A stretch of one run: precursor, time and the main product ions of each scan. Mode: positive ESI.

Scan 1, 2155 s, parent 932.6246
main peaks	696.528 704.501 725.701 809.733 818.604 845.526 847.007 902.485 914.607 916.994

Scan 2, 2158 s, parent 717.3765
main peaks	278.140 377.307 422.393 491.796 611.377 653.751 657.306 671.481 673.583 701.108

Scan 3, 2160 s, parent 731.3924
main peaks	392.278 633.462 646.226 668.766 670.433 671.575 678.355 685.616 712.564 713.657

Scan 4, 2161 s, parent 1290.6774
main peaks	910.808 981.286 1084.720 1147.517 1232.791 1234.593 1248.263 1263.875 1271.311 1272.617

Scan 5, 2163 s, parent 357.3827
main peaks	113.118 115.068 133.066 226.974 245.168 251.034 257.271 297.215 312.211 340.181

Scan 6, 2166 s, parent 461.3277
main peaks	322.272 378.242 443.335 444.307
other peaks	170.009 206.011 208.077 266.203 360.312 445.385

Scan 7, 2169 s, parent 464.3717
main peaks	323.292 419.320 446.329 447.393 448.323
other peaks	322.396 363.303 380.372 381.285 445.670

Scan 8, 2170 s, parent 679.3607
main peaks	277.167 410.215 493.268 594.008 622.343 633.445 634.500 660.576 661.448 662.810

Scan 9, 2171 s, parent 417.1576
main peaks	215.081 223.016 229.012 279.085 304.992 335.191 361.074 417.163
other peaks	147.095 271.213

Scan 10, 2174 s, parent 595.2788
main peaks	239.232 283.293 322.083 539.149 549.517 576.387 577.507 578.343
other peaks	502.395 536.987

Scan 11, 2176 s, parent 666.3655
main peaks	509.185 565.247 621.310
other peaks	215.143 223.051 271.205 279.114 335.176 433.152 453.121

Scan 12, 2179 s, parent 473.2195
main peaks	417.162 455.291
other peaks	233.169 361.204 387.172 399.263 413.395 418.116 428.420 456.219

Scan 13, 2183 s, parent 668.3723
main peaks	510.187 511.190 567.253 622.312 623.315
other peaks	279.114 280.117 336.179 455.127 566.250

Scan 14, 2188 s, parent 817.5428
main peaks	219.146 576.294 632.323 781.851 799.642
other peaks	640.632 657.598 676.714 688.749 730.523

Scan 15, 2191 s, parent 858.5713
main peaks	120.966 184.073 207.997 651.533 673.515
other peaks	95.085 110.021 131.085 509.201 771.489

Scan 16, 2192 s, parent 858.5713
main peaks	208.029 651.611 673.553 760.585 771.562 840.611
other peaks	509.511 648.509 674.656 815.491

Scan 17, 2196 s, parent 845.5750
main peaks	219.092 576.275 632.622 721.582 758.433 785.553 786.593 802.630 809.713 827.580

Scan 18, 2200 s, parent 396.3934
main peaks	159.080 223.051 241.062
other peaks	97.101 141.068 144.891 188.124 189.912 268.252 302.687

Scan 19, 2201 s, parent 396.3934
main peaks	135.162 212.255 223.042 241.123 275.998 360.365 361.250 378.324 379.400
other peaks	123.013

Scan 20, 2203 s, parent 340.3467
main peaks	305.325 323.310 340.342
other peaks	227.262 241.185 255.265 256.196 270.281 303.372 322.311

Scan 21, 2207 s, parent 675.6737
main peaks	183.975 508.249 559.093 578.329 589.470 590.968 615.380 654.096 657.573 658.309

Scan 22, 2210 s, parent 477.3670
main peaks	336.336 337.410 341.277 394.410 445.403 459.416 460.335
other peaks	417.280 419.175 432.998

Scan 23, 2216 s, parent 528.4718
main peaks	381.460 423.428 440.416 443.270 447.365 465.303 483.568 510.431 511.356 519.749

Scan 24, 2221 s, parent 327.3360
main peaks	98.984 153.070 233.036
other peaks	109.101 133.086 164.920 174.992 215.070 229.101 251.046

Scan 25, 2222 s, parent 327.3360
main peaks	175.014 250.947 309.293
other peaks	239.181 241.869 245.140 255.234 267.191 271.126 310.227

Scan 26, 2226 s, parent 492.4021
main peaks	270.261 447.331 474.470 483.399
other peaks	292.193 403.049 429.336 432.377 473.738 475.337

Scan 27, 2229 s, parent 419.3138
main peaks	85.078 127.033 261.038 275.075 289.037 293.114
other peaks	113.027 141.025 148.962 307.145

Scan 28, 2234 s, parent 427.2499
main peaks	129.032 178.975 247.139 261.029 269.172 287.214 329.120
other peaks	111.016 263.060 409.290

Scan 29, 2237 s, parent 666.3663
main peaks	335.176 509.185 565.246 621.310
other peaks	215.143 223.052 271.205 279.114 433.153 453.121

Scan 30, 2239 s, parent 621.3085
main peaks	271.118 335.151 433.127 509.165 565.258 621.300
other peaks	241.118 279.109 377.102 453.123

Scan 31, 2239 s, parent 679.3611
main peaks	341.363 595.401 607.774 615.813 619.484 625.782 635.531 660.430 661.455 662.510

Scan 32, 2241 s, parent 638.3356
main peaks	394.089 432.176 526.182 581.240 582.245
other peaks	393.086 431.177 525.180 560.647 588.445

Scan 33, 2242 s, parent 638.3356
main peaks	581.379 582.361 620.563
other peaks	221.103 286.246 472.406 537.660 577.679 580.034 594.966

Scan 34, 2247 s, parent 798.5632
main peaks	146.981 184.073 615.494
other peaks	363.804 575.497 639.498 657.513 721.286 729.567 739.484

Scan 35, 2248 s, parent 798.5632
main peaks	615.546 739.523 780.677
other peaks	184.060 526.350 544.407 613.887 657.632 741.022 743.100

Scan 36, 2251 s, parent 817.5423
main peaks	312.388 457.288 466.398 481.284 612.297 729.578 730.616 759.565 774.555 799.408

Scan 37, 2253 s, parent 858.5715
main peaks	120.966 184.073 207.997 651.533 673.515
other peaks	95.085 110.021 509.203 760.438 771.486

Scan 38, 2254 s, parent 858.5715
main peaks	651.549 673.545 760.564 771.572 858.568
other peaks	207.937 500.340 509.292 691.636 840.586

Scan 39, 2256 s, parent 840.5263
main peaks	341.370 588.386 606.392 655.698 681.614 699.657 779.515 804.640 822.551
other peaks	663.539

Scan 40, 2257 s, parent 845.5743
main peaks	163.111 219.174 346.175 364.187
other peaks	111.017 179.107 184.073 207.952 518.321 662.484

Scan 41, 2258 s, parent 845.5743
main peaks	470.245 632.292 688.391
other peaks	219.114 526.348 576.401 660.711 744.395 786.641 827.541

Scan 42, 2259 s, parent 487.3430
main peaks	404.297 469.391 470.343 471.307
other peaks	206.066 208.041 292.265 349.333 386.321 405.403

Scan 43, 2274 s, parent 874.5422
main peaks	689.681 787.496 856.552
other peaks	671.859 707.691 763.390 789.350 792.538 815.165 831.456

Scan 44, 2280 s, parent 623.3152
main peaks	147.117 321.028 322.032 377.090 378.094 379.096 623.315
other peaks	148.120 434.156 435.159

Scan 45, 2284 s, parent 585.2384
main peaks	211.123 339.938 568.108
other peaks	566.605 568.735

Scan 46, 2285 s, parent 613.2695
main peaks	313.230 410.247 442.694 488.700 533.533 567.427 577.590 585.542 594.596 597.089

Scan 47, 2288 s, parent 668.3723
main peaks	223.051 224.054 434.156 435.157 454.125 455.127 510.188 511.191 622.312 623.315

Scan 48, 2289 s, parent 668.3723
main peaks	622.342 623.343
other peaks	483.451 570.535 582.923 608.396 624.429 632.686 635.584 650.502

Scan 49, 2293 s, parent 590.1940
main peaks	133.086 590.194
other peaks	103.924 197.166 247.203 264.299 363.956 394.713 480.765 587.842

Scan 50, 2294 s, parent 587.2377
main peaks	211.192 342.015 568.650 569.482 570.229
other peaks	212.177 213.193 340.085 341.006 523.398

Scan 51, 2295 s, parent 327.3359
main peaks	98.984 153.069 174.992 233.035
other peaks	95.085 129.842 164.920 215.069 251.047 253.884

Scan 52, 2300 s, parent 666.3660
main peaks	335.176 509.184 565.246 621.309
other peaks	215.142 223.051 271.205 279.114 433.152 453.121

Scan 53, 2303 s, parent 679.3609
main peaks	359.414 388.222 522.497 575.538 594.238 605.313 631.497 643.591 661.572 662.374

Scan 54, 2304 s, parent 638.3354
main peaks	525.178 526.183 582.245
other peaks	285.254 337.021 393.087 394.090 470.117 581.237 628.639

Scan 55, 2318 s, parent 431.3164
main peaks	170.036 205.969 318.859 320.891 348.182 414.285
other peaks	208.868 210.917 226.235 292.236

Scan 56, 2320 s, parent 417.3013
main peaks	206.021 334.235 400.298
other peaks	170.007 212.182 214.190 278.280 335.155 399.292 401.276

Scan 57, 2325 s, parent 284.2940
main peaks	248.233 249.235 266.244 267.237
other peaks	166.217 178.141 213.215 227.234 247.237 265.296

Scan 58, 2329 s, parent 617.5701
main peaks	325.189 334.238 427.495 491.206 525.436 557.654 559.540 599.504 600.384
other peaks	515.292

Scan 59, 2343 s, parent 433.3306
main peaks	98.984 208.953 210.950
other peaks	149.023 208.070 212.947 320.919 322.916 350.242 416.289

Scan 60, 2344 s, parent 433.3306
main peaks	318.928 320.899 322.898 416.302
other peaks	208.957 210.901 289.016 293.232 350.323 415.345

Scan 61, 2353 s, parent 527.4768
main peaks	386.321 421.400 453.414 464.442 467.274 469.507 474.971 482.503 509.333 510.292

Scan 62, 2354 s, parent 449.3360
main peaks	179.108 290.266 349.253 367.070 389.068 391.266 393.193 403.432 404.264 431.423

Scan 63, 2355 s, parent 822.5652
main peaks	184.073 681.627 763.572 779.484 804.669
other peaks	554.313 637.496 663.756 699.745 761.526

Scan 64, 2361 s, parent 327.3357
main peaks	98.984 174.991 233.035
other peaks	133.085 153.069 164.921 229.102 251.046 271.131 271.233

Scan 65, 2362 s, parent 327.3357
main peaks	174.988 250.948 253.142 255.220 281.213 309.247
other peaks	183.077 263.203 267.282 291.094

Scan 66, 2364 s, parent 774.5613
main peaks	183.966 774.554
other peaks	502.475 518.344 591.457 623.860 633.693 676.447 731.468 756.486

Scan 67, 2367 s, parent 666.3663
main peaks	335.176 509.185 565.247 621.310
other peaks	215.142 223.052 271.205 279.114 433.153 453.121

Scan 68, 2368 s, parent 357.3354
main peaks	115.039 285.008 286.009 287.006 288.007
other peaks	128.953 164.957 166.955 241.813 268.993

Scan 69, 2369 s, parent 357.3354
main peaks	115.015 133.060 245.133 268.727 269.900 285.347 339.359 340.181
other peaks	226.994 312.317

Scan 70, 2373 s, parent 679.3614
main peaks	359.277 567.753 591.365 593.976 620.763 621.530 642.528 661.548 662.441 670.019

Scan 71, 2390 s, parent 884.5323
main peaks	624.547 697.506 698.579 699.593 797.664
other peaks	700.491 798.441 799.366 824.451 866.709

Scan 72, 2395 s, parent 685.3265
main peaks	341.016 355.103 356.052 429.169 430.091 666.922
other peaks	221.155 342.138 589.419 668.458

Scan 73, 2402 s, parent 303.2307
main peaks	119.093 123.010 135.071 137.144 202.941 243.255 245.147 247.129 257.289 285.188

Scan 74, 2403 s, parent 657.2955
main peaks	292.066 622.329 639.632 640.270
other peaks	204.066 274.073 454.033 500.674 626.951 641.017

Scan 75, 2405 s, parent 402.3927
main peaks	222.157 280.924 283.231 328.271 357.252 360.246 366.399 384.349 385.311
other peaks	136.973

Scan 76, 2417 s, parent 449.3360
main peaks	168.085 284.897 319.246 361.301 393.195 395.333 404.372 431.310 432.244 433.211

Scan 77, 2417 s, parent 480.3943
main peaks	174.149 480.401
other peaks	108.107 108.110 128.954 134.975 270.053 316.048

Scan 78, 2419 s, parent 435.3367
main peaks	210.930 320.902 322.893 324.897 417.302
other peaks	171.118 275.248 276.053 290.258 323.952

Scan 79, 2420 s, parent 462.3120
main peaks	220.018 254.190 256.195 444.386 445.290
other peaks	124.955 179.010 207.061 236.283 257.173

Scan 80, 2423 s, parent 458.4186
main peaks	174.061 325.333
other peaks	156.179 174.990 326.350 375.290 376.335 440.410 441.360 442.412

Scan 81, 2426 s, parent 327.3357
main peaks	98.984 153.070 164.921 174.992 233.036
other peaks	128.953 143.099 215.072 229.102 251.047

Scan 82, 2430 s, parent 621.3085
main peaks	271.205 279.114 335.176 433.153 509.185 621.304
other peaks	215.142 223.051 415.179 453.121

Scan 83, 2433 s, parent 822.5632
main peaks	183.999 804.579
other peaks	392.413 496.431 604.432 681.588 684.510 763.615 779.631 786.575

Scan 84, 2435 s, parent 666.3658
main peaks	335.176 509.184 565.246 621.309
other peaks	215.142 223.052 271.205 279.113 433.152 453.120

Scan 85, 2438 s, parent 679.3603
main peaks	180.998 535.121 542.925 617.607 618.964 621.646 635.355 660.618 661.606 662.516

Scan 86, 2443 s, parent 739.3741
main peaks	364.424 375.261 597.618 598.636 641.612 681.701 694.411 695.559 720.505 721.564

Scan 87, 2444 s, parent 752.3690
main peaks	184.019 392.327 610.600 611.620 653.640 654.566 667.258 716.997 733.761 734.757

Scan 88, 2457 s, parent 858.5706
main peaks	120.966 184.073 207.997 651.533 673.514
other peaks	110.021 119.086 284.297 509.196 771.462

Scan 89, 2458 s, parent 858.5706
main peaks	207.915 651.629 673.527 760.647 771.542
other peaks	574.387 691.633 840.663 841.834 849.416

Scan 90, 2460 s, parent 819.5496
main peaks	184.006 566.368 578.150 633.198 633.907 634.575 705.276 762.391 776.676 801.527

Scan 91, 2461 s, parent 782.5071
main peaks	184.073 219.174 260.164 303.169 346.175
other peaks	125.000 146.981 203.142 234.185

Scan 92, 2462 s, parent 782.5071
main peaks	260.179 346.116 564.337
other peaks	183.990 219.116 261.013 303.081 641.571 723.600 764.523

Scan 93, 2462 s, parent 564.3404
main peaks	219.174 260.164 346.175
other peaks	303.169

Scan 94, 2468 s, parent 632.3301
main peaks	348.246 463.281 464.006 492.199 517.502 520.290 576.341 587.547 613.873 630.109

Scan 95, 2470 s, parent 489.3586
main peaks	350.365 406.330 471.423 472.367 473.358
other peaks	206.015 208.061 351.353 388.329 436.399

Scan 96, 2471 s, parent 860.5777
main peaks	653.646 673.718 674.966 675.643 762.538 773.637 801.670 817.527 842.637
other peaks	843.566

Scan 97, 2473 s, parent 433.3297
main peaks	99.113 127.035 141.025 275.122 289.072 293.174 307.170 320.877 322.859
other peaks	148.989

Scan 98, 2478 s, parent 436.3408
main peaks	98.984 149.023 154.122 171.148 172.169 210.949 251.047
other peaks	212.948 263.109 355.961

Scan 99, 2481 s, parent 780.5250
main peaks	639.614 720.570 737.527 762.500
other peaks	266.244 364.158 446.965 523.451 761.365 763.200

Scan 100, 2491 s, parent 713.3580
main peaks	420.456 572.646 589.720 615.406 650.417 654.609 655.520 669.569 694.808 695.751

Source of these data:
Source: Mus musculus
Mass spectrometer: LTQ Orbitrap Velos
Method: LC-MS/MS lipidomics, positive mode, C18 150 mm
Strain: C57BL/6J
Treatment: mock (PBS)
Time: 6 days
Material: brain cortex
Extract: MPLEx chloroform/methanol, lipid phase
Dataset: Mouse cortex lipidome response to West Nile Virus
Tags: omics, lipidomics, WNV
